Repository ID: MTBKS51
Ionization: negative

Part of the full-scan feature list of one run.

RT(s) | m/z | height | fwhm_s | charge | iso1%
724 | 187.978 | 9.1e0 | 5 | - | -
724 | 297.151 | 7.1e0 | 5 | - | -
724 | 143.988 | 5.1e0 | 5 | - | -
724 | 141.928 | 5.1e0 | 5 | - | -
724 | 118.014 | 5.1e0 | 5 | - | -
724 | 501.126 | 3.0e0 | 3 | - | -
725 | 705.437 | 1.7e1 | 6 | - | -
725 | 134.898 | 1.8e1 | 11 | - | -
725 | 190.928 | 1.6e1 | 4 | - | -
726 | 137.010 | 3.4e1 | 38 | - | -
726 | 128.923 | 7.0e0 | 5 | - | -
726 | 824.546 | 4.1e0 | 6 | - | -
728 | 171.931 | 9.1e0 | 5 | - | -
729 | 178.981 | 1.1e1 | 6 | - | -
729 | 183.021 | 6.2e0 | 6 | - | -
730 | 114.937 | 2.5e1 | 31 | - | -
730 | 187.856 | 1.0e1 | 5 | - | -
731 | 112.988 | 1.3e1 | 7 | - | -
731 | 113.927 | 8.1e0 | 4 | - | -
732 | 206.976 | 2.3e1 | 7 | - | -
732 | 154.948 | 6.1e0 | 3 | - | -
734 | 174.869 | 1.6e1 | 5 | - | -
734 | 126.931 | 1.0e1 | 4 | - | -
734 | 159.896 | 4.1e0 | 7 | - | -
736 | 709.485 | 7.1e0 | 5 | - | -
736 | 141.921 | 6.1e0 | 3 | - | -
737 | 272.795 | 1.1e1 | 5 | - | -
737 | 178.976 | 1.3e1 | 7 | - | -
737 | 833.497 | 1.1e1 | 7 | - | -
738 | 178.982 | 1.3e1 | 6 | - | -
738 | 134.894 | 1.2e1 | 4 | - | -
739 | 206.979 | 2.2e1 | 5 | - | -
739 | 118.932 | 1.2e1 | 5 | - | -
740 | 174.866 | 1.8e1 | 5 | - | -
740 | 113.923 | 7.8e0 | 3 | - | -
740 | 117.929 | 3.7e1 | 29 | - | -
740 | 103.919 | 1.1e1 | 7 | - | -
740 | 218.876 | 7.0e0 | 6 | - | -
740 | 135.897 | 6.1e0 | 7 | - | -
740 | 154.940 | 5.1e0 | 6 | - | -
741 | 134.989 | 1.1e1 | 7 | - | -
741 | 200.858 | 1.1e1 | 7 | - | -
741 | 144.925 | 3.9e1 | 39 | - | -
741 | 486.276 | 8.0e0 | 4 | - | -
741 | 142.947 | 5.1e0 | 4 | - | -
742 | 311.170 | 2.2e1 | 3 | - | -
742 | 886.499 | 4.1e0 | 6 | - | -
742 | 117.930 | 4.2e1 | 22 | - | -
742 | 125.877 | 5.1e0 | 5 | - | -
743 | 485.282 | 3.0e1 | 8 | - | -
743 | 172.867 | 1.9e1 | 4 | - | -
743 | 101.932 | 1.2e1 | 5 | - | -
743 | 217.855 | 7.1e0 | 4 | - | -
743 | 176.862 | 7.1e0 | 4 | - | -
744 | 173.873 | 1.4e1 | 7 | - | -
744 | 311.174 | 2.5e1 | 3 | - | -
745 | 102.950 | 2.7e1 | 6 | - | -
745 | 707.448 | 1.8e1 | 4 | - | -
745 | 134.895 | 1.7e1 | 8 | - | -
745 | 112.986 | 1.6e1 | 9 | - | -
746 | 199.856 | 1.7e1 | 15 | - | -
746 | 178.978 | 1.5e1 | 4 | - | -
746 | 162.983 | 1.4e1 | 7 | - | -
746 | 217.852 | 8.1e0 | 4 | - | -
746 | 129.933 | 6.1e0 | 4 | - | -
747 | 190.925 | 1.0e1 | 7 | - | -
747 | 128.933 | 5.1e0 | 4 | - | -
747 | 103.923 | 8.1e0 | 7 | - | -
747 | 143.987 | 6.1e0 | 10 | - | -
748 | 137.007 | 2.4e1 | 4 | - | -
748 | 200.862 | 1.6e1 | 3 | - | -
748 | 134.986 | 1.2e1 | 6 | - | -
748 | 477.206 | 6.1e0 | 4 | - | -
748 | 216.854 | 1.2e1 | 4 | - | -
749 | 145.929 | 1.7e1 | 9 | - | -
749 | 833.494 | 1.2e1 | 5 | - | -
750 | 172.866 | 1.4e1 | 4 | - | -
751 | 270.858 | 5.1e0 | 4 | - | -
751 | 197.862 | 1.3e1 | 3 | - | -
752 | 311.165 | 3.4e1 | 4 | - | -
752 | 633.335 | 4.1e0 | 4 | - | -
753 | 137.010 | 3.5e1 | 37 | - | -
753 | 112.984 | 1.2e1 | 10 | - | -
753 | 146.942 | 1.2e1 | 2 | - | -
753 | 187.977 | 8.1e0 | 3 | - | -
753 | 118.993 | 6.1e0 | 5 | - | -
753 | 134.896 | 1.7e1 | 6 | - | -
754 | 445.240 | 2.2e1 | 5 | - | -
754 | 113.929 | 1.1e1 | 2 | - | -
755 | 173.933 | 8.7e0 | 3 | - | -
755 | 705.441 | 2.5e1 | 4 | - | -
755 | 146.937 | 1.4e1 | 4 | - | -
755 | 145.927 | 1.2e1 | 3 | - | -
755 | 118.997 | 8.1e0 | 6 | - | -
755 | 446.238 | 8.1e0 | 4 | - | -
756 | 297.245 | 1.6e1 | 6 | - | -
756 | 136.894 | 1.2e1 | 4 | - | -
756 | 300.873 | 5.1e0 | 5 | - | -
757 | 123.901 | 4.1e0 | 5 | - | -
758 | 311.173 | 3.8e1 | 9 | - | -
